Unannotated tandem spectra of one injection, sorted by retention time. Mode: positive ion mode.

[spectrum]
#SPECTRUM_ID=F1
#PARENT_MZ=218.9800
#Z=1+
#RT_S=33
          MZ    Intensity
    213.9850        0.041
    200.9734        0.889
    195.9735        0.147
    190.9892        1.000
    182.9619        0.051
    172.9786        0.116
    162.9942        0.178
    153.0100        0.077
    144.9834        0.031
    134.9991        0.165
    116.9885        0.030
     84.9600        0.092

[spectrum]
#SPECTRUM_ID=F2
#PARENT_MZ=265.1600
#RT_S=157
          MZ    Intensity
    265.1564        1.000
    248.0918        0.036
    247.1451        0.168
    247.1087        0.340
    233.1286        0.035
    221.1292        0.111
    220.0970        0.027
    219.1507        0.028
    219.1145        0.091
    205.0998        0.038
    203.1188        0.155
    201.1041        0.054
    188.0932        0.085
    175.1238        0.030

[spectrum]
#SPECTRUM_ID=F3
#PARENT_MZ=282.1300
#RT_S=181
          MZ    Intensity
    282.1339        1.000
    264.1230        0.937
    264.0883        0.048
    250.1069        0.079
    236.1287        0.128
    236.1100        0.055
    232.0971        0.137
    222.1492        0.054
    204.1024        0.220
    190.0862        0.045
    176.1072        0.124
    165.0751        0.047
    122.0684        0.085
    121.0650        0.071

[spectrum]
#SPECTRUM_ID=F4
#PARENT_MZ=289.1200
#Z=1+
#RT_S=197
          MZ    Intensity
    289.1219        1.000
    271.1082        0.532
    245.1289        0.115
    243.1131        0.019
    225.1030        0.019
    210.0793        0.020
    197.1080        0.031
    182.0843        0.019

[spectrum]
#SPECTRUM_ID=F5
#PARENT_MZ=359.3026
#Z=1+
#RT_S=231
          MZ    Intensity
    359.3020        1.000
    323.1157        0.068
    297.2177        0.100
    272.2223        0.173
    235.0962        0.067
    217.0869        0.072
    178.0869        0.069
    170.1542        0.122
    152.1437        0.101
    136.0755        0.074
    135.0807        0.068
    109.0652        0.067
    107.0857        0.072
     86.0965        0.065

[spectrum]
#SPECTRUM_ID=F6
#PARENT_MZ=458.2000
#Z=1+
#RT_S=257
          MZ    Intensity
    458.1952        0.539
    423.1801        0.509
    423.1197        1.000
    405.1624        0.669
    405.1175        0.563
    395.1318        0.540
    377.1666        0.581
    377.1194        0.645
    359.1520        0.427
    213.0759        0.709
    141.0548        0.621
    127.0392        0.997
    111.0443        0.526
    109.0285        0.466

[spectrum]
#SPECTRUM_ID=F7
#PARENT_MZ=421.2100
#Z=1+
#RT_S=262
          MZ    Intensity
    403.1956        0.612
    403.1394        1.000
    389.1773        0.636
    389.1295        0.787
    357.1360        0.543
    343.1250        0.611
    297.1147        0.457
    161.0968        0.547
    135.0804        0.452
    119.0858        0.451
    111.0442        0.477
    105.0703        0.498
     95.0492        0.477
     93.0701        0.483

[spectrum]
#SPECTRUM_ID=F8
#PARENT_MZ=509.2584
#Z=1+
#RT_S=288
          MZ    Intensity
    509.2561        1.000
    447.3481        0.129
    179.0706        0.074
    175.0755        0.067
    147.0808        0.122
    139.0758        0.128
    137.0602        0.113
    121.0649        0.066
    111.0442        0.122
    109.0651        0.156
    107.0859        0.119
    105.0704        0.114
     95.0496        0.124
     86.0968        0.070

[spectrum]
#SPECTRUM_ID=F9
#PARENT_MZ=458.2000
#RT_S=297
          MZ    Intensity
    447.3470        0.513
    423.1730        0.884
    405.1568        1.000
    391.1435        0.615
    387.1446        0.553
    377.1632        0.612
    377.1214        0.431
    373.1293        0.425
    363.1481        0.528
    359.1506        0.481
    345.1347        0.728
    331.1501        0.418
    327.1237        0.496
    317.1393        0.415

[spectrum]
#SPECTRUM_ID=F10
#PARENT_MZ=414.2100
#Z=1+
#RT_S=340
          MZ    Intensity
    397.1429        0.589
    379.1768        1.000
    379.1389        0.921
    365.1219        0.524
    361.1662        0.727
    361.1282        0.589
    351.1444        0.682
    347.1133        0.609
    333.1706        0.533
    333.1340        0.638
    319.1183        0.755
    301.1440        0.486
    273.1140        0.484
    117.0550        0.605

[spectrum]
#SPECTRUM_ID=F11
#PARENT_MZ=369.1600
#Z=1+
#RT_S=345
          MZ    Intensity
    351.1442        0.897
    319.1194        0.723
    305.1392        0.836
    291.1237        0.930
    273.1128        0.846
    259.1330        0.681
    245.1174        0.846
    231.1014        1.000
    227.1076        0.754
    217.1230        0.707
    203.1069        0.844
    189.0913        0.684
    161.0965        0.662
    119.0860        0.649

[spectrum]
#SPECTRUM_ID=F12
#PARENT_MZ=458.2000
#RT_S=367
          MZ    Intensity
    447.3466        0.544
    423.1587        0.884
    409.1494        0.738
    405.1487        0.662
    391.1370        0.791
    377.1600        0.610
    373.1252        0.624
    363.1441        1.000
    345.1336        0.828
    331.1183        0.744
    317.1393        0.540
    303.1234        0.504
    299.1278        0.545
    257.1176        0.532

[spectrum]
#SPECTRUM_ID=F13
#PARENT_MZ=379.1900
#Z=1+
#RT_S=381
          MZ    Intensity
    347.1606        0.037
    315.1337        0.509
    283.1079        1.000
    255.1132        0.812
    241.0976        0.435
    227.1195        0.064
    210.0916        0.034

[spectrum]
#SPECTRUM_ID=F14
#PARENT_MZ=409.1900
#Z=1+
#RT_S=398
          MZ    Intensity
    409.1848        1.000
    391.1750        0.364
    377.1651        0.357
    373.1636        0.296
    359.1502        0.314
    345.1756        0.267
    331.1550        0.324
    313.1442        0.380
    285.1490        0.339
    271.1338        0.377
    147.0807        0.262
    133.1016        0.266
    119.0859        0.305
     95.0494        0.303

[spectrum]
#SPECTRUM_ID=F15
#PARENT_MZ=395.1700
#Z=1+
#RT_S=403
          MZ    Intensity
    395.1682        1.000
    377.1574        0.355
    363.1432        0.374
    317.1388        0.455
    299.1286        0.476
    271.1332        0.365
    257.1173        0.396
    229.1223        0.308
    215.1078        0.313
    187.1119        0.313
    173.0963        0.348
    109.0649        0.311
    105.0703        0.311
     93.0701        0.341

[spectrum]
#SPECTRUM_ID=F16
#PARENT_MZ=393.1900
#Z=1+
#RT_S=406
          MZ    Intensity
    375.1830        0.824
    315.1597        0.792
    297.1487        0.793
    283.1335        0.774
    227.1067        0.773
    157.1017        0.759
    145.1017        0.853
    133.1013        0.769
    131.0858        1.000
    119.0857        0.865
    109.0650        0.767
    105.0701        0.767
     93.0701        0.935
     91.0543        0.862

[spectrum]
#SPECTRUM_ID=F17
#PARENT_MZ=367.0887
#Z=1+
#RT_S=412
          MZ    Intensity
    367.0883        1.000
    349.1653        0.245
    303.1596        0.204
    289.1438        0.253
    271.1333        0.256
    257.1177        0.227
    240.1835        0.276
    229.1229        0.286
    215.1072        0.203
    187.1118        0.268
    173.0960        0.232
    159.1171        0.239
    157.1016        0.202
    109.0649        0.205

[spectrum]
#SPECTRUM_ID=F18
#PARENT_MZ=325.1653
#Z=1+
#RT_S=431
          MZ    Intensity
    325.1631        0.757
    307.1543        0.812
    293.1390        0.606
    275.1287        0.764
    247.1329        1.000
    233.1167        0.879
    229.1229        0.616
    215.1075        0.627
    205.1222        0.633
    187.1122        0.771
    159.1176        0.671
    145.1015        0.627
    133.1017        0.630
    107.0858        0.701

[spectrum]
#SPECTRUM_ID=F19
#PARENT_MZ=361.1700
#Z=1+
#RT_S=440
          MZ    Intensity
    361.1646        1.000
    343.1556        0.322
    315.1597        0.307
    269.1545        0.320
    237.1286        0.523
    173.1326        0.269
    149.1330        0.389
    145.1016        0.249
    131.0858        0.263
    129.0186        0.386
    107.0858        0.382
     95.0857        0.373
     93.0701        0.423
     81.0703        0.307

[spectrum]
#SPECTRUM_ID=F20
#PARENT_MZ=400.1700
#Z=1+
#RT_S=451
          MZ    Intensity
    400.1723        0.945
    383.1703        0.591
    365.1601        0.720
    351.1821        0.507
    351.1449        1.000
    333.1708        0.514
    333.1337        0.727
    319.1551        0.487
    305.1388        0.825
    291.1235        0.583
    273.1129        0.577
    245.1176        0.681
    109.1015        0.520
     99.0443        0.582

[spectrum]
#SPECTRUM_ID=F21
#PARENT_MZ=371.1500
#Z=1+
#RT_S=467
          MZ    Intensity
    191.1071        0.530
    175.0031        0.567
    173.9961        1.000
    173.0966        0.527
    159.0809        0.761
    151.0756        0.733
    133.1012        0.463
    131.0857        0.789
    119.0857        0.559
    107.0858        0.691
    105.0701        0.552
     93.0702        0.459
     91.0543        0.484
     81.0702        0.533

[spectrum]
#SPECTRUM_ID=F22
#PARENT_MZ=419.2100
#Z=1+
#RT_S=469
          MZ    Intensity
    419.2134        1.000
    401.1977        0.223
    157.1018        0.203
    149.0966        0.203
    123.0808        0.239
    121.1017        0.249
    121.0651        0.241
    119.0858        0.252
    109.0649        0.205
    107.0859        0.300
    105.0700        0.283
     95.0495        0.205
     93.0701        0.272
     81.0703        0.323

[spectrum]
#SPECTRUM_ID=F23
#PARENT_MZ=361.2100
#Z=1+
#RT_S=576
          MZ    Intensity
    329.1763        1.000
    311.1646        0.450
    171.1173        0.595
    159.1175        0.528
    151.0757        0.801
    145.1015        0.576
    133.1015        0.520
    131.0858        0.467
    121.1015        0.464
    119.0856        0.558
    107.0858        0.600
    105.0702        0.569
     93.0702        0.470
     81.0702        0.508

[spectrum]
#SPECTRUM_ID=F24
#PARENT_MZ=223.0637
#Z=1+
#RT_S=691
          MZ    Intensity
    223.0645        1.000
    163.1112        0.093
     81.0889        0.038
     81.0700        0.041

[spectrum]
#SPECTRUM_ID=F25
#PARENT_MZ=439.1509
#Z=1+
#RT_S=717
          MZ    Intensity
    371.1635        1.000

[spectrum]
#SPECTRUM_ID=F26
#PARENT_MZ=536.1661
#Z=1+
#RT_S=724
          MZ    Intensity
    503.1082        0.040
    415.0372        0.136
    359.0291        0.088
    344.9770        0.159
    299.0617        1.000
    283.0305        0.064
    281.0509        0.110
    239.0952        0.080
    225.0433        0.050
    223.0641        0.044
    167.0557        0.293
    149.0451        0.154
     91.0575        0.098

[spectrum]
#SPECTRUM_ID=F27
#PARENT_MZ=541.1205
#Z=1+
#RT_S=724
          MZ    Intensity
    541.1215        1.000
    508.1073        0.026
    420.0325        0.041
    419.0341        0.028
    304.0587        0.054
    303.0571        0.099
    302.0599        0.188
    301.0592        0.153
    300.0620        0.071
    299.0631        0.033
    169.0519        0.043
    168.0570        0.030
    167.0556        0.058
     91.0575        0.034

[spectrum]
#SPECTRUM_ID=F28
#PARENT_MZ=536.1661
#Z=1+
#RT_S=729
          MZ    Intensity
    503.1089        0.040
    415.0372        0.128
    359.0294        0.089
    344.9773        0.161
    299.0619        1.000
    283.0309        0.073
    281.0508        0.100
    239.0954        0.083
    225.0432        0.051
    223.0650        0.039
    167.0558        0.305
    149.0452        0.114
     91.0577        0.127

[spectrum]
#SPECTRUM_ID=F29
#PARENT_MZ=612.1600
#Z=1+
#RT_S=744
          MZ    Intensity
    373.0815        0.047
    357.0696        0.049
    355.0707        0.497
    299.0618        1.000
    297.0825        0.117
    285.0099        0.190
    283.0303        0.057
    281.0507        0.102
    239.0947        0.032
    227.0228        0.050
    225.0434        0.310
    223.0642        0.278
     91.0576        0.173

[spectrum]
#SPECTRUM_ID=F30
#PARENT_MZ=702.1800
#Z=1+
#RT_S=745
          MZ    Intensity
    415.0372        0.321
    371.1025        0.190
    359.0291        0.457
    355.0707        1.000
    344.9771        0.293
    299.0618        0.980
    285.0099        0.811
    239.0975        0.233
    237.0798        0.361
    225.0434        0.331
    223.0641        0.195
    167.0557        0.454
    149.0453        0.208
     91.0575        0.991

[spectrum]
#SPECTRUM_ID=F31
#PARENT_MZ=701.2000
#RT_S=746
          MZ    Intensity
    430.0887        0.192
    429.0902        0.126
    360.0293        0.205
    359.0293        0.249
    356.0721        0.149
    355.0718        0.095
    285.0096        0.040
    239.0949        0.051
    238.0803        0.545
    237.0794        1.000
    181.0715        0.085
    167.0559        0.116
    156.1747        0.182
     91.0574        0.191

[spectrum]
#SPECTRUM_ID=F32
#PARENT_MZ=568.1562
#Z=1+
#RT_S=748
          MZ    Intensity
    519.1036        1.000
    415.0368        0.459
    359.0299        0.061
    344.9770        0.525
    299.0618        0.228
    297.0462        0.258
    283.0307        0.060
    237.0795        0.108
    181.0714        0.625
    167.0556        0.279
    163.0607        0.235
    149.0452        0.103
    107.0523        0.059
     91.0575        0.194

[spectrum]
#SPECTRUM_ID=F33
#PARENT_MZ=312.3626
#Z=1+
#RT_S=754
          MZ    Intensity
    312.3621        1.000
    271.3203        0.012
    158.9643        0.013
    107.9668        0.019
     90.9770        0.023

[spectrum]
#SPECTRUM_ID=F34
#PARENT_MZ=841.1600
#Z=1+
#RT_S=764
          MZ    Intensity
    841.1563        1.000
    799.9703        0.035
    363.0249        0.035
    362.0291        0.038
    358.0690        0.060
    357.0630        0.044
    356.0722        0.042
    287.0082        0.064
    225.0624        0.034
    168.0569        0.036
    167.0558        0.172
     93.0544        0.054
     92.0571        0.036
     91.0574        0.288

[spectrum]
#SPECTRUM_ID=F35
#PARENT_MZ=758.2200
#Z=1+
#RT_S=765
          MZ    Intensity
    429.0894        0.122
    415.0374        0.136
    359.0292        0.374
    355.0707        0.140
    344.9772        0.163
    299.0618        1.000
    285.0098        0.095
    281.0511        0.108
    239.0953        0.256
    225.0434        0.204
    221.0847        0.076
    167.0557        0.366
    149.0452        0.153
     91.0575        0.338

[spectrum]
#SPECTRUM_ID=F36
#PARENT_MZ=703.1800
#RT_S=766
          MZ    Intensity
    360.0295        0.277
    359.0292        0.296
    358.0693        0.324
    357.0688        0.413
    356.0715        0.483
    355.0710        0.408
    300.0622        0.564
    299.0613        0.627
    287.0072        0.276
    286.0101        0.317
    285.0097        0.357
    226.9521        0.491
    167.0558        0.379
     91.0575        1.000

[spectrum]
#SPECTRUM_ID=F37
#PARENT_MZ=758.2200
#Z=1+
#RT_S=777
          MZ    Intensity
    429.0903        0.100
    415.0369        0.135
    359.0291        0.405
    355.0698        0.125
    344.9771        0.156
    299.0617        1.000
    285.0103        0.097
    283.0301        0.073
    281.0502        0.113
    239.0952        0.271
    225.0434        0.197
    167.0558        0.418
    149.0452        0.137
     91.0576        0.350

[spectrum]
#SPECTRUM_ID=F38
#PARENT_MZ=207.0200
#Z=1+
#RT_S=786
          MZ    Intensity
    184.0019        0.117
    165.9913        0.079
    156.9910        0.070
    133.9749        0.287
    116.9720        0.061
    115.9643        1.000

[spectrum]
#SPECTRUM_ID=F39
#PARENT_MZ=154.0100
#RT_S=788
          MZ    Intensity
    148.9774        0.141
    130.9893        0.132
    130.9777        0.204
    119.9576        0.121
    113.9639        0.282
    113.0169        0.168
    112.9669        0.743
    102.9705        0.171
    101.0112        0.456
     99.9872        0.177
     99.0062        0.221
     90.0009        0.678
     89.0022        0.345
     84.9600        1.000

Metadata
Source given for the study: environmental samples
Acquired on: Q Exactive
Setting: coral reef, Moorea
Material: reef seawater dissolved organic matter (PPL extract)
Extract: solid-phase extraction (PPL)
Title: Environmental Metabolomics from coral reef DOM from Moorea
